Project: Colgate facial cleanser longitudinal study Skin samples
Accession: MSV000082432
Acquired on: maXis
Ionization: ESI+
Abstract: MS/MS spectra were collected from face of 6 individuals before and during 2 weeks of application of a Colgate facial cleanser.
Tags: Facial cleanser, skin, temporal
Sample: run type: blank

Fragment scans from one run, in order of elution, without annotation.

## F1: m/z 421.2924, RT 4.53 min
mz & height \\
122.0243 & 34 \\
124.0340 & 31 \\
129.0927 & 74 \\
163.1100 & 32 \\
210.0423 & 43 \\
229.0999 & 30 \\
233.1429 & 30 \\
274.0761 & 43 \\
293.1476 & 35 \\
310.1642 & 23 \\
328.2206 & 47 \\
356.2762 & 7 \\
360.1561 & 53 \\
375.2302 & 15 \\
402.2203 & 19 \\
402.2716 & 17 \\
403.2858 & 100 \\
404.2606 & 48 \\
405.2184 & 31 \\
405.2463 & 23 \\
408.0817 & 22 \\
419.2523 & 60 \\

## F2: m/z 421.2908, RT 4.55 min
mz & height \\
85.0998 & 13 \\
151.1219 & 15 \\
178.0660 & 17 \\
191.1697 & 13 \\
195.1050 & 11 \\
200.0390 & 28 \\
205.0927 & 21 \\
245.0535 & 15 \\
283.1574 & 13 \\
299.1736 & 17 \\
301.1036 & 21 \\
306.1492 & 17 \\
319.2245 & 11 \\
341.2155 & 15 \\
373.1859 & 14 \\
385.2549 & 11 \\
401.2173 & 16 \\
404.2558 & 18 \\
406.2238 & 7 \\
419.2280 & 19 \\
419.2948 & 35 \\
421.2944 & 100 \\

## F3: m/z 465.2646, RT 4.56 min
mz & height \\
118.0842 & 49 \\
153.0886 & 81 \\
163.1017 & 63 \\
165.0941 & 69 \\
171.0888 & 100 \\
185.0860 & 52 \\
209.1208 & 74 \\
233.0654 & 62 \\
237.1432 & 45 \\
257.1919 & 49 \\
261.2074 & 78 \\
273.1413 & 75 \\
277.1089 & 56 \\
279.1577 & 51 \\
307.1289 & 61 \\
351.1215 & 60 \\
396.1083 & 51 \\
405.2396 & 67 \\
411.2803 & 48 \\
429.2462 & 98 \\
449.2543 & 49 \\
463.2032 & 98 \\

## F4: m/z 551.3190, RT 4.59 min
mz & height \\
150.0662 & 24 \\
235.0885 & 28 \\
247.9294 & 33 \\
251.1277 & 45 \\
261.1780 & 25 \\
289.1304 & 26 \\
293.1506 & 33 \\
297.1279 & 23 \\
307.1420 & 50 \\
309.1638 & 28 \\
320.9137 & 24 \\
349.1988 & 26 \\
351.1214 & 26 \\
431.9467 & 35 \\
433.2209 & 26 \\
433.9343 & 31 \\
497.2633 & 47 \\
515.2699 & 22 \\
533.3601 & 22 \\
548.3660 & 31 \\
549.3777 & 83 \\
551.3140 & 100 \\

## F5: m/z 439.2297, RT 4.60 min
mz & height \\
80.9488 & 24 \\
84.0763 & 19 \\
99.0434 & 29 \\
101.0517 & 20 \\
140.0651 & 41 \\
166.0874 & 30 \\
189.1040 & 35 \\
193.1140 & 25 \\
229.1392 & 25 \\
241.2179 & 23 \\
263.1933 & 26 \\
281.2373 & 31 \\
305.1344 & 20 \\
308.1889 & 31 \\
311.0672 & 26 \\
336.2023 & 26 \\
341.1887 & 19 \\
373.0028 & 19 \\
397.2014 & 20 \\
418.0618 & 32 \\
437.2514 & 100 \\
437.2943 & 23 \\

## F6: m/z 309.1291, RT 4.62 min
mz & height \\
95.0846 & 11 \\
181.0802 & 12 \\
209.1511 & 8 \\
231.1380 & 12 \\
268.0578 & 16 \\
274.1624 & 10 \\
275.1150 & 10 \\
275.1973 & 11 \\
285.1630 & 14 \\
289.1682 & 9 \\
292.1911 & 9 \\
293.2026 & 8 \\
303.1786 & 17 \\
307.2438 & 12 \\
309.1303 & 100 \\

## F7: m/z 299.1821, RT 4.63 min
mz & height \\
103.0808 & 5 \\
106.0431 & 20 \\
107.0846 & 11 \\
127.0694 & 11 \\
145.0968 & 16 \\
183.1713 & 14 \\
197.0126 & 5 \\
228.1260 & 12 \\
239.2359 & 18 \\
257.2570 & 22 \\
261.2025 & 9 \\
265.1794 & 8 \\
275.1474 & 8 \\
275.2554 & 10 \\
275.3095 & 7 \\
281.1750 & 9 \\
299.1832 & 100 \\

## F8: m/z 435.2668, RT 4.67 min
mz & height \\
155.1056 & 8 \\
165.0497 & 7 \\
165.1028 & 8 \\
177.1616 & 14 \\
180.1369 & 12 \\
199.1350 & 8 \\
217.1202 & 9 \\
228.1295 & 7 \\
241.1534 & 11 \\
319.1891 & 7 \\
333.0918 & 7 \\
335.1372 & 6 \\
335.1719 & 14 \\
375.2263 & 16 \\
379.2310 & 7 \\
398.2676 & 13 \\
399.2425 & 23 \\
411.1594 & 12 \\
417.2737 & 9 \\
419.2431 & 9 \\
433.2627 & 29 \\
435.2684 & 100 \\

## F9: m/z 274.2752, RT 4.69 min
mz & height \\
125.0920 & 36 \\
181.0089 & 35 \\
193.1568 & 25 \\
212.2425 & 29 \\
231.2622 & 47 \\
256.2584 & 100 \\

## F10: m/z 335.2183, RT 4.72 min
mz & height \\
169.0792 & 68 \\
201.1399 & 54 \\
219.0957 & 29 \\
249.1501 & 82 \\
257.1532 & 23 \\
295.1328 & 31 \\
317.2204 & 100 \\

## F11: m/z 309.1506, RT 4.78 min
mz & height \\
99.0417 & 10 \\
107.0890 & 9 \\
109.0280 & 7 \\
147.0508 & 10 \\
157.0588 & 20 \\
159.1007 & 10 \\
162.0738 & 15 \\
169.0772 & 7 \\
181.0614 & 7 \\
190.0759 & 7 \\
201.1039 & 7 \\
203.1924 & 7 \\
207.0833 & 11 \\
215.1373 & 7 \\
227.0537 & 7 \\
235.0726 & 8 \\
245.0974 & 7 \\
255.0941 & 13 \\
267.1068 & 7 \\
273.1167 & 8 \\
291.2088 & 7 \\
309.1527 & 100 \\

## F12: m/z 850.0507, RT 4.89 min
mz & height \\
168.1105 & 10 \\
169.0786 & 9 \\
216.0140 & 9 \\
237.0789 & 8 \\
243.1327 & 12 \\
277.1244 & 9 \\
293.1237 & 8 \\
307.1914 & 10 \\
309.1728 & 9 \\
320.2044 & 8 \\
331.0630 & 8 \\
337.2072 & 8 \\
523.9672 & 9 \\
557.1379 & 9 \\
636.0109 & 9 \\
650.3860 & 9 \\
675.9954 & 17 \\
744.5228 & 8 \\
807.9256 & 16 \\
808.0160 & 100 \\
809.0162 & 15 \\
850.0629 & 24 \\

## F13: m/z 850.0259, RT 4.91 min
mz & height \\
173.9911 & 14 \\
241.0661 & 13 \\
259.1022 & 15 \\
266.9256 & 19 \\
359.9265 & 18 \\
451.9346 & 16 \\
451.9809 & 16 \\
483.1560 & 14 \\
642.9767 & 15 \\
675.9238 & 14 \\
676.0272 & 16 \\
690.1062 & 13 \\
704.3686 & 14 \\
738.3649 & 13 \\
807.8282 & 32 \\
807.8708 & 16 \\
807.9757 & 100 \\
808.0529 & 96 \\
808.8539 & 18 \\
808.9387 & 20 \\
809.0676 & 25 \\
850.0298 & 68 \\

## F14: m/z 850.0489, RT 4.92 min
mz & height \\
247.9380 & 6 \\
282.0985 & 6 \\
294.2143 & 6 \\
317.1684 & 7 \\
328.9631 & 8 \\
329.9857 & 9 \\
339.9513 & 8 \\
348.9861 & 9 \\
349.9941 & 7 \\
415.2564 & 9 \\
417.1742 & 8 \\
425.1537 & 9 \\
441.9907 & 7 \\
548.3268 & 8 \\
563.9694 & 12 \\
655.9587 & 7 \\
675.9766 & 19 \\
808.0017 & 100 \\
808.9953 & 12 \\
809.0364 & 8 \\
847.4753 & 8 \\
850.0500 & 27 \\

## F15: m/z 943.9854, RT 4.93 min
mz & height \\
132.1018 & 14 \\
213.0623 & 12 \\
233.0517 & 15 \\
255.1569 & 23 \\
282.0970 & 17 \\
293.0841 & 11 \\
356.1553 & 14 \\
413.2631 & 14 \\
453.2064 & 15 \\
460.2251 & 10 \\
525.2855 & 10 \\
544.3007 & 14 \\
551.2296 & 13 \\
612.3494 & 12 \\
698.3400 & 10 \\
749.9604 & 12 \\
830.7913 & 14 \\
863.3188 & 17 \\
885.1594 & 10 \\
930.5137 & 13 \\
941.5281 & 12 \\
943.9894 & 100 \\

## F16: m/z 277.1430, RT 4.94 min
mz & height \\
121.1077 & 81 \\
149.0966 & 61 \\
183.1113 & 55 \\
195.0623 & 49 \\
231.0932 & 63 \\
233.1334 & 70 \\
234.1255 & 34 \\
235.1783 & 75 \\
236.1325 & 63 \\
247.1760 & 87 \\
248.0065 & 100 \\
251.2056 & 58 \\
259.1168 & 99 \\
261.2347 & 87 \\

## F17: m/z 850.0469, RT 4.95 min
mz & height \\
123.0797 & 13 \\
175.9929 & 13 \\
207.0809 & 10 \\
225.1454 & 8 \\
236.9584 & 11 \\
251.0757 & 14 \\
254.9725 & 9 \\
265.0841 & 10 \\
303.1656 & 8 \\
317.2195 & 8 \\
320.8879 & 10 \\
451.9450 & 15 \\
543.9498 & 9 \\
563.9547 & 11 \\
584.9792 & 9 \\
635.9303 & 9 \\
675.9694 & 9 \\
677.0125 & 11 \\
694.0322 & 10 \\
807.9306 & 16 \\
808.0104 & 100 \\
809.0355 & 14 \\

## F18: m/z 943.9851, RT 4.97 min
mz & height \\
227.0691 & 7 \\
252.0777 & 12 \\
301.1711 & 8 \\
315.1160 & 9 \\
327.2058 & 9 \\
341.1758 & 7 \\
344.2441 & 9 \\
387.1804 & 12 \\
406.2589 & 11 \\
437.1525 & 9 \\
481.1653 & 8 \\
511.2018 & 7 \\
521.2951 & 10 \\
547.3714 & 7 \\
582.3915 & 9 \\
595.2804 & 8 \\
615.3712 & 10 \\
718.4131 & 8 \\
847.3801 & 7 \\
940.3214 & 10 \\
940.4946 & 13 \\
943.9898 & 100 \\

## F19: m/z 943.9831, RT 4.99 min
mz & height \\
170.1154 & 13 \\
182.0493 & 12 \\
219.0549 & 16 \\
328.1834 & 14 \\
366.1645 & 20 \\
369.2220 & 14 \\
381.1374 & 11 \\
393.1540 & 21 \\
420.2560 & 14 \\
421.1798 & 23 \\
422.1898 & 13 \\
426.2097 & 11 \\
444.2083 & 15 \\
451.1320 & 16 \\
487.1657 & 12 \\
611.3380 & 20 \\
622.2300 & 11 \\
643.3044 & 13 \\
649.3561 & 11 \\
771.3961 & 19 \\
825.3798 & 19 \\
943.9760 & 100 \\

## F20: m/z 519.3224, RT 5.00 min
mz & height \\
100.0484 & 29 \\
192.1016 & 25 \\
208.0936 & 20 \\
238.1342 & 26 \\
246.0750 & 27 \\
255.1609 & 27 \\
255.1957 & 20 \\
263.1592 & 24 \\
265.1361 & 23 \\
281.1482 & 22 \\
301.1742 & 20 \\
311.1641 & 22 \\
354.0130 & 28 \\
358.2504 & 21 \\
403.2522 & 29 \\
426.1952 & 20 \\
439.3160 & 21 \\
478.3296 & 21 \\
498.4949 & 28 \\
500.3549 & 23 \\
517.3057 & 100 \\
519.3221 & 74 \\

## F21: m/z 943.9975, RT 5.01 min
mz & height \\
127.0794 & 18 \\
163.1114 & 15 \\
165.0847 & 13 \\
229.0476 & 9 \\
273.2230 & 13 \\
303.0132 & 10 \\
307.0798 & 11 \\
409.2495 & 9 \\
545.1853 & 10 \\
547.3508 & 9 \\
584.1825 & 9 \\
613.2154 & 10 \\
653.2686 & 8 \\
665.3563 & 9 \\
667.4396 & 11 \\
670.3931 & 8 \\
697.3349 & 7 \\
713.2275 & 8 \\
715.4041 & 12 \\
926.5577 & 9 \\
928.5174 & 8 \\
943.9837 & 100 \\

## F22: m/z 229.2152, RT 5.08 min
mz & height \\
103.0709 & 95 \\
103.0910 & 19 \\
109.0930 & 81 \\
114.0665 & 16 \\
184.1409 & 69 \\
192.1737 & 100 \\

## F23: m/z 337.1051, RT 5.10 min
mz & height \\
99.0473 & 13 \\
163.1156 & 9 \\
195.0234 & 6 \\
217.0712 & 7 \\
221.0704 & 9 \\
223.0742 & 7 \\
230.1216 & 4 \\
278.1749 & 8 \\
291.0763 & 4 \\
301.1846 & 5 \\
303.2012 & 11 \\
319.1538 & 5 \\
319.2232 & 5 \\
319.2905 & 7 \\
321.1918 & 8 \\
326.1542 & 7 \\
331.2077 & 6 \\
335.1434 & 10 \\
335.1876 & 20 \\
335.2168 & 61 \\
337.1086 & 100 \\

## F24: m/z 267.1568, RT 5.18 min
mz & height \\
121.0622 & 89 \\
121.1041 & 56 \\
152.0763 & 59 \\
169.0918 & 100 \\
207.1448 & 64 \\
233.1515 & 64 \\
249.1700 & 28 \\

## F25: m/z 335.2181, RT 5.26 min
mz & height \\
123.0780 & 2 \\
151.0902 & 2 \\
174.0810 & 1 \\
181.1136 & 1 \\
185.1219 & 2 \\
193.1350 & 1 \\
223.9910 & 1 \\
259.1640 & 2 \\
302.2685 & 2 \\
319.1439 & 3 \\
333.1952 & 1 \\
333.2759 & 1 \\
335.2155 & 100 \\

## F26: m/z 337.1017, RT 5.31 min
mz & height \\
135.1080 & 9 \\
167.1014 & 6 \\
169.0993 & 7 \\
178.0603 & 9 \\
187.0976 & 9 \\
217.1239 & 6 \\
233.1728 & 6 \\
241.2106 & 5 \\
259.1621 & 6 \\
279.1771 & 7 \\
295.8705 & 6 \\
297.2278 & 5 \\
311.1820 & 4 \\
313.2023 & 5 \\
331.2054 & 5 \\
335.1732 & 11 \\
335.2104 & 34 \\
337.1011 & 100 \\

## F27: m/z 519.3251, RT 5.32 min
mz & height \\
95.0496 & 35 \\
175.1486 & 32 \\
195.0993 & 34 \\
245.1596 & 37 \\
250.9150 & 34 \\
263.1731 & 30 \\
293.2048 & 29 \\
319.1868 & 31 \\
323.2007 & 32 \\
329.2211 & 54 \\
339.2301 & 34 \\
361.1745 & 28 \\
361.2170 & 30 \\
381.1905 & 45 \\
387.2490 & 32 \\
389.1824 & 28 \\
403.2571 & 28 \\
410.2147 & 27 \\
411.2481 & 49 \\
517.2410 & 32 \\
517.2734 & 100 \\
517.3165 & 68 \\

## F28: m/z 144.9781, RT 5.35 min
mz & height \\
103.9528 & 10 \\
121.9645 & 88 \\
144.9814 & 100 \\

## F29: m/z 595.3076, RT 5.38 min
mz & height \\
159.1258 & 12 \\
169.1544 & 14 \\
181.0885 & 10 \\
192.1508 & 14 \\
204.1408 & 12 \\
227.1341 & 28 \\
251.1773 & 12 \\
273.1353 & 10 \\
279.1595 & 10 \\
283.1589 & 12 \\
371.2297 & 14 \\
371.2604 & 13 \\
402.2048 & 11 \\
408.1993 & 12 \\
436.2691 & 10 \\
561.3736 & 11 \\
576.3747 & 17 \\
577.3348 & 12 \\
592.3177 & 16 \\
593.3190 & 18 \\
593.4047 & 17 \\
595.3102 & 100 \\

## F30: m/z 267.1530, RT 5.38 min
mz & height \\
99.0763 & 70 \\
109.1000 & 100 \\
137.0914 & 22 \\

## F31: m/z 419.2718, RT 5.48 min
mz & height \\
147.1370 & 14 \\
149.0563 & 19 \\
167.0426 & 10 \\
175.1210 & 18 \\
188.9862 & 16 \\
228.1023 & 10 \\
229.2048 & 12 \\
263.1980 & 13 \\
264.1012 & 17 \\
291.1418 & 21 \\
307.1143 & 4 \\
312.2580 & 17 \\
319.1406 & 10 \\
367.2350 & 13 \\
372.3829 & 9 \\
383.2090 & 14 \\
385.2732 & 25 \\
401.3008 & 15 \\
403.2848 & 9 \\
417.3187 & 10 \\
419.2684 & 100 \\

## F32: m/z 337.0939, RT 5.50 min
mz & height \\
108.0972 & 50 \\
135.0280 & 86 \\
151.0195 & 56 \\
153.0489 & 77 \\
187.1220 & 59 \\
212.0641 & 22 \\
213.1976 & 65 \\
219.2184 & 47 \\
227.1790 & 47 \\
262.0987 & 46 \\
271.2067 & 35 \\
289.1547 & 46 \\
293.1647 & 37 \\
300.1779 & 47 \\
307.1584 & 62 \\
317.2010 & 68 \\
335.2147 & 100 \\

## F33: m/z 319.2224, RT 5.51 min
mz & height \\
107.0713 & 6 \\
181.1357 & 9 \\
202.1022 & 6 \\
229.0650 & 4 \\
237.2303 & 6 \\
256.2161 & 5 \\
278.1465 & 2 \\
281.2498 & 4 \\
284.1295 & 2 \\
297.1947 & 3 \\
297.3609 & 4 \\
300.2602 & 5 \\
301.2046 & 2 \\
315.1407 & 3 \\
317.1149 & 4 \\
317.1943 & 4 \\
317.2366 & 5 \\
319.2269 & 100 \\

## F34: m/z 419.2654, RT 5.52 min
mz & height \\
157.0984 & 9 \\
175.1153 & 10 \\
217.1065 & 4 \\
227.1364 & 12 \\
237.1409 & 15 \\
245.1057 & 8 \\
247.0985 & 12 \\
251.1119 & 15 \\
251.3087 & 4 \\
281.1890 & 12 \\
293.1723 & 10 \\
375.0807 & 15 \\
375.2068 & 13 \\
379.1056 & 8 \\
385.3004 & 17 \\
396.6760 & 16 \\
398.2314 & 8 \\
401.2414 & 22 \\
417.2446 & 26 \\
417.3043 & 16 \\
419.2713 & 100 \\

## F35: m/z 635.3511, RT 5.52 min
mz & height \\
121.0571 & 16 \\
185.1384 & 13 \\
189.1169 & 22 \\
209.1143 & 13 \\
231.1504 & 15 \\
249.1058 & 20 \\
264.0866 & 22 \\
321.2760 & 14 \\
337.0937 & 21 \\
338.1223 & 24 \\
367.1552 & 13 \\
377.2239 & 16 \\
409.1950 & 16 \\
449.2286 & 28 \\
528.2792 & 13 \\
562.3182 & 17 \\
589.2810 & 13 \\
615.4028 & 14 \\
633.3232 & 31 \\
633.3624 & 17 \\
633.4509 & 13 \\
635.3438 & 100 \\

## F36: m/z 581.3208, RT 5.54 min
mz & height \\
99.0719 & 29 \\
123.0386 & 22 \\
151.0833 & 24 \\
187.1385 & 23 \\
201.1135 & 21 \\
225.1047 & 22 \\
227.1253 & 29 \\
269.1978 & 21 \\
310.1192 & 25 \\
333.2100 & 24 \\
337.2440 & 21 \\
347.2622 & 25 \\
378.2593 & 25 \\
386.1774 & 29 \\
393.2925 & 25 \\
394.2560 & 22 \\
423.3169 & 43 \\
437.1742 & 30 \\
440.3694 & 21 \\
578.3205 & 21 \\
578.3730 & 31 \\
579.3533 & 100 \\

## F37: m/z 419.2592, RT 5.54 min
mz & height \\
99.0438 & 73 \\
199.1053 & 68 \\
227.1256 & 59 \\
245.1301 & 62 \\
245.3082 & 42 \\
251.0998 & 25 \\
269.1705 & 65 \\
285.1474 & 59 \\
289.1216 & 19 \\
293.0803 & 49 \\
311.1792 & 68 \\
317.1748 & 43 \\
329.2561 & 40 \\
367.2271 & 100 \\
382.1783 & 35 \\
401.2259 & 44 \\
402.0698 & 51 \\
402.2354 & 41 \\
417.2772 & 59 \\

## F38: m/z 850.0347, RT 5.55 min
mz & height \\
167.0981 & 12 \\
227.9192 & 12 \\
236.9695 & 12 \\
246.9257 & 13 \\
289.9625 & 9 \\
292.2624 & 16 \\
304.8830 & 14 \\
426.2163 & 13 \\
467.3187 & 11 \\
543.9681 & 10 \\
592.0377 & 13 \\
645.2850 & 14 \\
655.9571 & 9 \\
675.9825 & 49 \\
712.3533 & 11 \\
807.9218 & 23 \\
808.0057 & 100 \\
809.0150 & 18 \\
810.0381 & 16 \\
836.5309 & 12 \\
847.4809 & 13 \\
848.4269 & 12 \\

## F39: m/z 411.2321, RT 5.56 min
mz & height \\
93.0676 & 12 \\
165.1243 & 12 \\
202.0363 & 12 \\
209.1522 & 10 \\
214.1727 & 9 \\
223.1080 & 4 \\
239.1440 & 7 \\
255.8777 & 4 \\
259.1605 & 7 \\
297.0891 & 7 \\
361.2825 & 8 \\
363.1502 & 9 \\
373.1901 & 7 \\
377.2733 & 13 \\
393.2598 & 5 \\
409.2675 & 25 \\
411.2360 & 100 \\

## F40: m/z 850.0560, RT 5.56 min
mz & height \\
164.9236 & 9 \\
181.0832 & 8 \\
245.9257 & 8 \\
248.8943 & 8 \\
248.9220 & 9 \\
283.0765 & 8 \\
287.1883 & 10 \\
299.9525 & 8 \\
306.1340 & 8 \\
339.9379 & 7 \\
348.9693 & 10 \\
382.2509 & 9 \\
411.9508 & 9 \\
471.9576 & 16 \\
521.3224 & 8 \\
563.9708 & 10 \\
665.2977 & 9 \\
675.9784 & 9 \\
771.3986 & 9 \\
807.9987 & 100 \\
809.0005 & 10 \\
850.0543 & 36 \\

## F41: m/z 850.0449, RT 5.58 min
mz & height \\
147.0333 & 18 \\
183.1177 & 15 \\
184.0695 & 18 \\
226.9960 & 21 \\
229.1539 & 16 \\
231.8548 & 19 \\
233.9783 & 15 \\
256.9650 & 19 \\
339.2743 & 15 \\
356.2184 & 20 \\
380.0023 & 15 \\
386.2527 & 21 \\
451.9720 & 15 \\
465.2393 & 16 \\
520.1273 & 18 \\
536.3463 & 26 \\
573.2702 & 15 \\
675.9860 & 23 \\
807.9055 & 22 \\
808.0163 & 100 \\
808.0713 & 70 \\
808.9386 & 21 \\

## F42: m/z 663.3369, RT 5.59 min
mz & height \\
109.1015 & 6 \\
127.1060 & 6 \\
175.0051 & 6 \\
213.0900 & 7 \\
213.1172 & 8 \\
217.1563 & 7 \\
227.1357 & 7 \\
249.1112 & 10 \\
251.1068 & 8 \\
261.1048 & 6 \\
287.1385 & 6 \\
343.1632 & 6 \\
349.1646 & 7 \\
349.2241 & 6 \\
366.2894 & 6 \\
387.2364 & 6 \\
415.2584 & 6 \\
437.2092 & 9 \\
647.4229 & 6 \\
661.3594 & 6 \\
661.4214 & 8 \\
663.3347 & 100 \\

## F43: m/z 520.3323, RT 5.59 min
mz & height \\
147.1162 & 33 \\
149.0922 & 29 \\
155.0969 & 45 \\
182.1017 & 44 \\
184.0685 & 100 \\
233.1473 & 29 \\
235.2097 & 31 \\
244.1199 & 29 \\
291.1543 & 33 \\
337.0928 & 26 \\
343.2395 & 24 \\
376.1683 & 27 \\
379.2485 & 26 \\
389.2182 & 27 \\
393.2049 & 24 \\
395.2720 & 25 \\
424.1521 & 41 \\
501.3128 & 57 \\
517.3154 & 30 \\
518.3110 & 48 \\
518.3516 & 24 \\
520.3336 & 67 \\

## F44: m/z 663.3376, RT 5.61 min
mz & height \\
87.0462 & 54 \\
195.1298 & 69 \\
201.0469 & 59 \\
207.0963 & 53 \\
228.1503 & 52 \\
229.2130 & 81 \\
238.1257 & 57 \\
247.0647 & 52 \\
308.0524 & 86 \\
321.2153 & 69 \\
337.1025 & 61 \\
383.2373 & 65 \\
387.2534 & 57 \\
393.3005 & 82 \\
398.2459 & 54 \\
405.2485 & 59 \\
469.2661 & 53 \\
473.3474 & 58 \\
560.3089 & 65 \\
627.3885 & 100 \\
661.3627 & 56 \\
661.4324 & 71 \\

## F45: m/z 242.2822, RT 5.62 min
mz & height \\
101.0645 & 17 \\
135.0843 & 16 \\
179.9110 & 15 \\
185.1185 & 18 \\
201.1671 & 35 \\
211.1225 & 15 \\
224.1385 & 9 \\
242.2798 & 100 \\

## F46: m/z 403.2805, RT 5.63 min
mz & height \\
127.0787 & 15 \\
162.1033 & 13 \\
168.1185 & 3 \\
209.1900 & 14 \\
265.1441 & 14 \\
297.2942 & 11 \\
308.1216 & 13 \\
321.1533 & 15 \\
385.1580 & 7 \\
385.2656 & 11 \\
386.2644 & 12 \\
401.2501 & 6 \\
403.2775 & 100 \\

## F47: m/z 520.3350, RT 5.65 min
mz & height \\
104.1076 & 26 \\
148.1157 & 4 \\
176.0747 & 5 \\
184.0690 & 81 \\
185.0815 & 3 \\
185.1166 & 4 \\
205.1576 & 4 \\
220.9539 & 4 \\
221.1876 & 4 \\
229.1529 & 4 \\
270.9874 & 4 \\
309.1938 & 4 \\
319.0204 & 4 \\
326.1942 & 5 \\
347.2230 & 3 \\
446.2520 & 4 \\
483.3491 & 4 \\
501.3087 & 3 \\
517.3078 & 6 \\
517.3400 & 7 \\
518.3087 & 6 \\
520.3330 & 100 \\

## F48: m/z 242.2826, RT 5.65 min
mz & height \\
123.1194 & 19 \\
140.0745 & 21 \\
159.1087 & 16 \\
168.8091 & 6 \\
177.1288 & 13 \\
181.0833 & 15 \\
225.1552 & 19 \\
242.2802 & 100 \\

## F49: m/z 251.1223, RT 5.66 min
mz & height \\
121.0852 & 8 \\
132.0882 & 14 \\
165.1328 & 12 \\
235.1990 & 8 \\
249.1036 & 10 \\
251.1259 & 100 \\

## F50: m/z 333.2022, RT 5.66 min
mz & height \\
209.1429 & 94 \\
233.1664 & 53 \\
292.0717 & 56 \\
315.1805 & 100 \\

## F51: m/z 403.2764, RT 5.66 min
mz & height \\
113.0961 & 10 \\
125.0932 & 10 \\
155.1008 & 13 \\
163.0735 & 18 \\
205.0745 & 11 \\
223.0927 & 11 \\
244.0827 & 11 \\
249.2232 & 11 \\
285.1628 & 14 \\
302.1327 & 12 \\
309.1152 & 5 \\
361.2600 & 12 \\
362.9808 & 8 \\
388.0050 & 4 \\
401.2596 & 12 \\
401.2816 & 8 \\
403.2755 & 100 \\

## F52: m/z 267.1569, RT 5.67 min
mz & height \\
109.1006 & 10 \\
171.0687 & 5 \\
193.0747 & 6 \\
208.1733 & 9 \\
249.1385 & 6 \\
267.1531 & 100 \\

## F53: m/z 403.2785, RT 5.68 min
mz & height \\
119.0825 & 8 \\
177.0874 & 7 \\
191.0650 & 3 \\
308.0939 & 6 \\
313.1197 & 9 \\
331.1196 & 7 \\
367.3284 & 4 \\
385.1025 & 10 \\
385.2734 & 5 \\
387.2546 & 5 \\
401.2611 & 14 \\
403.2785 & 100 \\

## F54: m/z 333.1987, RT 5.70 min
mz & height \\
89.0584 & 13 \\
95.0878 & 11 \\
255.0946 & 9 \\
263.0821 & 9 \\
269.2478 & 9 \\
273.1153 & 9 \\
281.9747 & 5 \\
291.1201 & 12 \\
331.2244 & 12 \\
333.1986 & 100 \\

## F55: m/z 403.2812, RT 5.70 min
mz & height \\
95.0848 & 23 \\
109.0671 & 26 \\
171.1148 & 22 \\
193.0820 & 26 \\
201.1522 & 26 \\
215.1418 & 37 \\
233.2276 & 26 \\
274.1763 & 13 \\
278.1504 & 42 \\
285.0698 & 14 \\
287.1570 & 23 \\
289.2179 & 13 \\
315.0328 & 30 \\
339.2159 & 17 \\
360.1684 & 19 \\
379.1824 & 18 \\
385.2592 & 14 \\
401.2823 & 44 \\
401.3352 & 12 \\
403.2863 & 100 \\

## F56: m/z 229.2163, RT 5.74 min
mz & height \\
110.0706 & 11 \\
127.0770 & 11 \\
169.1179 & 7 \\
229.2150 & 100 \\

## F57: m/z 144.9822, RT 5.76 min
mz & height \\
84.9588 & 12 \\
103.9529 & 30 \\
121.9656 & 70 \\
126.1018 & 12 \\
131.9628 & 9 \\
144.9794 & 100 \\

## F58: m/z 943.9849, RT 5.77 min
mz & height \\
168.1111 & 17 \\
183.1020 & 27 \\
185.1310 & 30 \\
189.0849 & 20 \\
246.1059 & 18 \\
301.2117 & 16 \\
321.1824 & 19 \\
322.9639 & 20 \\
337.1667 & 24 \\
365.0989 & 17 \\
415.2714 & 16 \\
434.2407 & 17 \\
435.2766 & 19 \\
531.2673 & 19 \\
567.2910 & 16 \\
587.3098 & 19 \\
610.3187 & 23 \\
644.4030 & 27 \\
690.4457 & 19 \\
694.2621 & 17 \\
940.5968 & 19 \\
943.9981 & 100 \\

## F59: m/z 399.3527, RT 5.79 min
mz & height \\
117.0708 & 3 \\
163.1452 & 3 \\
165.1265 & 3 \\
173.1060 & 3 \\
245.1444 & 5 \\
267.0978 & 3 \\
278.2129 & 3 \\
289.1613 & 3 \\
296.2936 & 100 \\
296.3615 & 5 \\
297.2947 & 29 \\
298.2729 & 4 \\
307.1555 & 3 \\
307.2622 & 3 \\
340.2112 & 3 \\
357.9367 & 3 \\
360.2164 & 3 \\
364.2901 & 7 \\
375.1624 & 4 \\
381.2590 & 4 \\
381.2950 & 3 \\
399.3578 & 39 \\

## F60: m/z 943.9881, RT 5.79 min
mz & height \\
109.0590 & 52 \\
141.0524 & 100 \\
156.1101 & 61 \\
173.0935 & 63 \\
213.1169 & 85 \\
227.1223 & 58 \\
240.1794 & 57 \\
282.2207 & 65 \\
309.1417 & 53 \\
317.2161 & 70 \\
373.2327 & 72 \\
463.2876 & 64 \\
559.3313 & 72 \\
583.2162 & 53 \\
603.2816 & 52 \\
665.3467 & 80 \\
703.4028 & 69 \\
771.2904 & 59 \\
908.3295 & 68 \\
930.5244 & 54 \\
940.5484 & 53 \\
941.4404 & 62 \\
